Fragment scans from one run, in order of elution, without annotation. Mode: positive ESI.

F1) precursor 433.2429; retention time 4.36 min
m/z: 111.0800 | I: 23.8; m/z: 112.0861 | I: 11.2; m/z: 122.0681 | I: 21.1; m/z: 125.0958 | I: 11.0; m/z: 133.0966 | I: 11.5; m/z: 139.1269 | I: 10.4; m/z: 161.0935 | I: 11.7; m/z: 171.1025 | I: 11.5; m/z: 178.0541 | I: 16.7; m/z: 189.1059 | I: 54.6; m/z: 191.0623 | I: 9.5; m/z: 222.1499 | I: 10.4; m/z: 225.0429 | I: 13.4; m/z: 227.1303 | I: 97.4; m/z: 233.0824 | I: 10.1; m/z: 245.1356 | I: 30.8; m/z: 245.1860 | I: 10.1; m/z: 246.1515 | I: 11.5; m/z: 255.2081 | I: 15.4; m/z: 275.1698 | I: 15.6; m/z: 293.2222 | I: 25.1; m/z: 294.2230 | I: 9.9; m/z: 295.1965 | I: 10.8; m/z: 312.2191 | I: 10.8; m/z: 319.1199 | I: 11.2; m/z: 326.1734 | I: 9.7; m/z: 331.2230 | I: 9.3; m/z: 347.2149 | I: 13.9; m/z: 349.0173 | I: 9.7; m/z: 397.2264 | I: 15.6; m/z: 398.2288 | I: 11.2; m/z: 415.2346 | I: 100.0; m/z: 416.2289 | I: 19.6; m/z: 416.2543 | I: 11.0; m/z: 423.1987 | I: 9.9; m/z: 431.1964 | I: 10.6

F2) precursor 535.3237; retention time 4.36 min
m/z: 91.0568 | I: 11.0; m/z: 137.0581 | I: 11.2; m/z: 167.1115 | I: 12.2; m/z: 177.0483 | I: 9.0; m/z: 186.0548 | I: 7.2; m/z: 200.1066 | I: 7.7; m/z: 210.0692 | I: 8.3; m/z: 217.0871 | I: 10.1; m/z: 256.1779 | I: 9.6; m/z: 275.1352 | I: 9.2; m/z: 291.0739 | I: 7.0; m/z: 305.1481 | I: 9.4; m/z: 307.1458 | I: 8.8; m/z: 309.1815 | I: 18.2; m/z: 318.2187 | I: 9.2; m/z: 322.2449 | I: 8.3; m/z: 327.1760 | I: 19.5; m/z: 337.1046 | I: 8.8; m/z: 348.1946 | I: 7.0; m/z: 351.1661 | I: 7.4; m/z: 391.2052 | I: 7.0; m/z: 419.2392 | I: 16.9; m/z: 420.2221 | I: 7.9; m/z: 421.2805 | I: 7.7; m/z: 432.2479 | I: 9.4; m/z: 450.2999 | I: 15.1; m/z: 463.2610 | I: 8.3; m/z: 475.2329 | I: 7.9; m/z: 487.2473 | I: 10.1; m/z: 497.3094 | I: 10.3; m/z: 515.0616 | I: 8.5; m/z: 517.3137 | I: 9.9; m/z: 532.2921 | I: 10.1; m/z: 533.2769 | I: 19.8; m/z: 533.3066 | I: 19.1; m/z: 535.3238 | I: 100.0

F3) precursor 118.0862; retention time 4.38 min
m/z: 101.0784 | I: 15.1; m/z: 118.0849 | I: 100.0

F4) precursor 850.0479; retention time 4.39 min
m/z: 121.0633 | I: 11.5; m/z: 133.1001 | I: 15.2; m/z: 169.1236 | I: 9.7; m/z: 175.1143 | I: 10.7; m/z: 181.0528 | I: 16.8; m/z: 207.0681 | I: 9.4; m/z: 212.9159 | I: 12.2; m/z: 228.9084 | I: 10.4; m/z: 234.9722 | I: 10.7; m/z: 245.9446 | I: 9.7; m/z: 246.9176 | I: 10.7; m/z: 247.0775 | I: 8.7; m/z: 247.9367 | I: 8.3; m/z: 248.0801 | I: 9.7; m/z: 250.9049 | I: 8.6; m/z: 297.9746 | I: 10.3; m/z: 299.9218 | I: 11.0; m/z: 307.1940 | I: 8.0; m/z: 311.1742 | I: 10.6; m/z: 316.2003 | I: 8.4; m/z: 319.9262 | I: 8.1; m/z: 327.1096 | I: 8.6; m/z: 339.2171 | I: 9.9; m/z: 373.1866 | I: 12.3; m/z: 431.2216 | I: 11.3; m/z: 447.1899 | I: 8.3; m/z: 519.3307 | I: 9.9; m/z: 541.2947 | I: 10.6; m/z: 549.2800 | I: 8.1; m/z: 675.9846 | I: 30.9; m/z: 678.9579 | I: 10.0; m/z: 718.7570 | I: 9.3; m/z: 808.0079 | I: 100.0; m/z: 809.0045 | I: 26.8; m/z: 848.2675 | I: 8.4; m/z: 850.0435 | I: 60.3

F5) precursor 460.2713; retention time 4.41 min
m/z: 109.0988 | I: 16.0; m/z: 133.0886 | I: 19.5; m/z: 155.0823 | I: 12.5; m/z: 161.1296 | I: 15.5; m/z: 175.0561 | I: 12.3; m/z: 176.1122 | I: 10.4; m/z: 177.0999 | I: 15.8; m/z: 183.0991 | I: 12.8; m/z: 198.0667 | I: 15.8; m/z: 207.0950 | I: 9.1; m/z: 208.1081 | I: 12.1; m/z: 210.1809 | I: 26.2; m/z: 242.1580 | I: 15.5; m/z: 249.1425 | I: 14.6; m/z: 250.0642 | I: 11.1; m/z: 250.1842 | I: 11.8; m/z: 257.2266 | I: 10.2; m/z: 262.1576 | I: 26.7; m/z: 275.1933 | I: 13.9; m/z: 285.1750 | I: 18.3; m/z: 288.1604 | I: 13.7; m/z: 289.1639 | I: 32.7; m/z: 293.1078 | I: 9.5; m/z: 299.1755 | I: 10.0; m/z: 312.1218 | I: 10.2; m/z: 319.2175 | I: 12.8; m/z: 321.2355 | I: 13.5; m/z: 323.2566 | I: 11.6; m/z: 325.0198 | I: 11.6; m/z: 339.2534 | I: 10.9; m/z: 351.1738 | I: 12.1; m/z: 398.2620 | I: 10.0; m/z: 443.2282 | I: 14.6; m/z: 458.2162 | I: 10.9; m/z: 458.2508 | I: 13.7; m/z: 460.2776 | I: 100.0

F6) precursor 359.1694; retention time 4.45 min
m/z: 95.0853 | I: 11.4; m/z: 143.1043 | I: 6.9; m/z: 163.0753 | I: 30.5; m/z: 167.0678 | I: 8.4; m/z: 167.0844 | I: 8.6; m/z: 177.0842 | I: 10.3; m/z: 183.0607 | I: 11.4; m/z: 193.0467 | I: 15.5; m/z: 199.1667 | I: 6.0; m/z: 207.1787 | I: 10.0; m/z: 207.2508 | I: 3.3; m/z: 209.1546 | I: 12.9; m/z: 211.0614 | I: 39.3; m/z: 229.1531 | I: 7.8; m/z: 239.0538 | I: 19.1; m/z: 240.0567 | I: 16.0; m/z: 245.1405 | I: 9.1; m/z: 257.0633 | I: 100.0; m/z: 257.8082 | I: 4.3; m/z: 258.0677 | I: 8.3; m/z: 259.0692 | I: 6.4; m/z: 275.0656 | I: 13.5; m/z: 275.0903 | I: 11.6; m/z: 277.0208 | I: 16.0; m/z: 279.2278 | I: 7.1; m/z: 300.1862 | I: 8.3; m/z: 301.1408 | I: 7.6; m/z: 313.1678 | I: 11.6; m/z: 314.2637 | I: 14.7; m/z: 317.1223 | I: 5.9; m/z: 339.2458 | I: 9.5; m/z: 340.2552 | I: 5.2; m/z: 341.2294 | I: 6.2; m/z: 342.2290 | I: 11.2; m/z: 349.0728 | I: 11.4; m/z: 357.1911 | I: 4.1

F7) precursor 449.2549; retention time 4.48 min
m/z: 101.0580 | I: 45.1; m/z: 107.0662 | I: 24.4; m/z: 133.0985 | I: 53.1; m/z: 156.0760 | I: 62.2; m/z: 164.0796 | I: 34.1; m/z: 179.1007 | I: 32.9; m/z: 186.1056 | I: 52.4; m/z: 191.1041 | I: 31.7; m/z: 215.1275 | I: 96.9; m/z: 216.1344 | I: 35.4; m/z: 219.1039 | I: 21.9; m/z: 233.1414 | I: 23.2; m/z: 244.1696 | I: 22.6; m/z: 247.0983 | I: 40.2; m/z: 251.1224 | I: 38.4; m/z: 253.1473 | I: 26.8; m/z: 275.1971 | I: 37.2; m/z: 286.0336 | I: 20.7; m/z: 305.1371 | I: 23.8; m/z: 309.2026 | I: 31.7; m/z: 327.1762 | I: 21.9; m/z: 331.1535 | I: 24.4; m/z: 337.1033 | I: 37.8; m/z: 351.1643 | I: 23.8; m/z: 379.0916 | I: 31.7; m/z: 389.2271 | I: 30.5; m/z: 391.2207 | I: 44.5; m/z: 400.1315 | I: 21.9; m/z: 415.2260 | I: 100.0; m/z: 416.5013 | I: 29.9; m/z: 425.1141 | I: 43.3; m/z: 430.2477 | I: 42.0; m/z: 433.2455 | I: 41.5; m/z: 433.2794 | I: 26.8; m/z: 447.2485 | I: 70.7; m/z: 447.2818 | I: 50.6

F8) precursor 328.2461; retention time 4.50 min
m/z: 97.0974 | I: 10.4; m/z: 99.0376 | I: 6.9; m/z: 109.0682 | I: 14.9; m/z: 109.0995 | I: 12.0; m/z: 129.0945 | I: 12.4; m/z: 133.0993 | I: 9.5; m/z: 135.1130 | I: 12.9; m/z: 137.0565 | I: 8.7; m/z: 167.1421 | I: 13.5; m/z: 171.1203 | I: 7.1; m/z: 175.1084 | I: 12.7; m/z: 177.1601 | I: 8.7; m/z: 182.0818 | I: 14.0; m/z: 185.1493 | I: 13.6; m/z: 187.1093 | I: 10.7; m/z: 191.1051 | I: 5.5; m/z: 197.0787 | I: 8.5; m/z: 202.1175 | I: 7.1; m/z: 203.1307 | I: 12.7; m/z: 223.1287 | I: 9.3; m/z: 225.0588 | I: 11.8; m/z: 251.2011 | I: 10.2; m/z: 268.2657 | I: 5.6; m/z: 269.1670 | I: 6.0; m/z: 270.1914 | I: 8.5; m/z: 273.1873 | I: 7.3; m/z: 289.1463 | I: 11.3; m/z: 291.1899 | I: 13.1; m/z: 293.2278 | I: 10.4; m/z: 304.1983 | I: 10.0; m/z: 309.1592 | I: 10.0; m/z: 310.1231 | I: 8.5; m/z: 311.1309 | I: 11.8; m/z: 311.2197 | I: 20.5; m/z: 326.1373 | I: 11.1; m/z: 328.2509 | I: 100.0

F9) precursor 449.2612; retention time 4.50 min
m/z: 133.1012 | I: 9.2; m/z: 134.1026 | I: 9.3; m/z: 139.0465 | I: 4.9; m/z: 149.0143 | I: 5.4; m/z: 155.1085 | I: 4.9; m/z: 164.0840 | I: 5.4; m/z: 170.1088 | I: 9.6; m/z: 183.0618 | I: 5.1; m/z: 184.0698 | I: 5.3; m/z: 186.9585 | I: 5.4; m/z: 193.0472 | I: 8.3; m/z: 193.1203 | I: 17.4; m/z: 223.0004 | I: 4.9; m/z: 234.1134 | I: 6.3; m/z: 238.0635 | I: 4.7; m/z: 245.1292 | I: 5.7; m/z: 259.1622 | I: 5.3; m/z: 273.1477 | I: 5.7; m/z: 275.1277 | I: 4.9; m/z: 278.1419 | I: 5.4; m/z: 281.1318 | I: 7.4; m/z: 294.2213 | I: 5.6; m/z: 304.2549 | I: 4.9; m/z: 306.2077 | I: 5.1; m/z: 336.2142 | I: 5.2; m/z: 351.1790 | I: 5.5; m/z: 391.1998 | I: 7.9; m/z: 415.2396 | I: 5.8; m/z: 428.3413 | I: 8.3; m/z: 429.2282 | I: 7.5; m/z: 431.2744 | I: 5.3; m/z: 433.2858 | I: 6.6; m/z: 447.1916 | I: 5.2; m/z: 447.2397 | I: 8.9; m/z: 447.2713 | I: 12.5; m/z: 449.2668 | I: 100.0

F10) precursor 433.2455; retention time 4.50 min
m/z: 111.0459 | I: 10.5; m/z: 123.1144 | I: 15.3; m/z: 140.0394 | I: 14.2; m/z: 162.0912 | I: 11.8; m/z: 163.1228 | I: 14.2; m/z: 168.0752 | I: 11.0; m/z: 201.1116 | I: 11.2; m/z: 202.1056 | I: 12.1; m/z: 209.0798 | I: 13.8; m/z: 210.9907 | I: 9.4; m/z: 215.1309 | I: 13.6; m/z: 221.1156 | I: 9.4; m/z: 227.1138 | I: 14.2; m/z: 258.0779 | I: 14.9; m/z: 265.1890 | I: 12.5; m/z: 267.1309 | I: 12.0; m/z: 274.1551 | I: 12.9; m/z: 279.1424 | I: 11.0; m/z: 291.1885 | I: 8.3; m/z: 305.1995 | I: 10.1; m/z: 306.1054 | I: 8.8; m/z: 311.1213 | I: 8.5; m/z: 321.1900 | I: 9.0; m/z: 341.1183 | I: 8.8; m/z: 343.1621 | I: 8.8; m/z: 345.2245 | I: 7.7; m/z: 347.2298 | I: 12.5; m/z: 350.2674 | I: 8.3; m/z: 363.0976 | I: 9.4; m/z: 397.2272 | I: 8.8; m/z: 400.2020 | I: 9.9; m/z: 415.2298 | I: 18.9; m/z: 417.2529 | I: 8.1; m/z: 431.2198 | I: 11.0; m/z: 431.2514 | I: 27.0; m/z: 433.2499 | I: 100.0

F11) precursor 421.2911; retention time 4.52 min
m/z: 118.0878 | I: 7.9; m/z: 129.0595 | I: 7.1; m/z: 177.0545 | I: 8.2; m/z: 178.0887 | I: 4.5; m/z: 179.1045 | I: 12.1; m/z: 185.0726 | I: 9.4; m/z: 189.0751 | I: 5.6; m/z: 191.1015 | I: 13.2; m/z: 193.1199 | I: 7.0; m/z: 213.1105 | I: 9.8; m/z: 226.1265 | I: 10.0; m/z: 235.1278 | I: 9.1; m/z: 248.1721 | I: 7.7; m/z: 261.1173 | I: 10.3; m/z: 269.0170 | I: 7.4; m/z: 298.0921 | I: 10.4; m/z: 309.1873 | I: 8.9; m/z: 317.1998 | I: 5.6; m/z: 319.2220 | I: 3.5; m/z: 343.1038 | I: 3.8; m/z: 383.2583 | I: 5.1; m/z: 401.2437 | I: 4.8; m/z: 403.2836 | I: 14.8; m/z: 404.2697 | I: 5.3; m/z: 405.2962 | I: 6.1; m/z: 407.1956 | I: 6.5; m/z: 419.2379 | I: 14.5; m/z: 419.2708 | I: 31.3; m/z: 421.2907 | I: 100.0

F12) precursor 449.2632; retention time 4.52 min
m/z: 121.0388 | I: 8.7; m/z: 125.0945 | I: 12.8; m/z: 139.0724 | I: 10.8; m/z: 151.0690 | I: 9.2; m/z: 164.0772 | I: 10.0; m/z: 165.1241 | I: 6.4; m/z: 196.1803 | I: 8.7; m/z: 205.0888 | I: 10.4; m/z: 211.1197 | I: 7.1; m/z: 227.1270 | I: 7.1; m/z: 231.0759 | I: 7.2; m/z: 233.0755 | I: 9.1; m/z: 238.1426 | I: 11.5; m/z: 243.1585 | I: 7.1; m/z: 246.1345 | I: 10.4; m/z: 249.1348 | I: 8.3; m/z: 253.1430 | I: 6.5; m/z: 259.1562 | I: 14.2; m/z: 279.1235 | I: 10.9; m/z: 285.2053 | I: 8.9; m/z: 287.1935 | I: 7.1; m/z: 308.1340 | I: 10.7; m/z: 309.2433 | I: 8.0; m/z: 333.2072 | I: 7.9; m/z: 349.1944 | I: 14.1; m/z: 393.2313 | I: 7.6; m/z: 411.2370 | I: 7.2; m/z: 413.2476 | I: 7.1; m/z: 415.2372 | I: 6.5; m/z: 416.2284 | I: 6.5; m/z: 430.2545 | I: 14.4; m/z: 431.2667 | I: 6.8; m/z: 432.2637 | I: 7.2; m/z: 447.2363 | I: 10.1; m/z: 447.2637 | I: 9.2; m/z: 449.2617 | I: 100.0

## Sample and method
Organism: Homo sapiens
Mass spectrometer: maXis
Study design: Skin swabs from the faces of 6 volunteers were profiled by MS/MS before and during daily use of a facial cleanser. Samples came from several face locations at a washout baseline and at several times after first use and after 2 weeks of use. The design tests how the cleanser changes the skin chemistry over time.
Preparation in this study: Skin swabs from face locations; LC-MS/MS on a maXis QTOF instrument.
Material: facial skin swab
Time: end of washout, week 4
Treatment: no cleanser (washout, water only)
Study: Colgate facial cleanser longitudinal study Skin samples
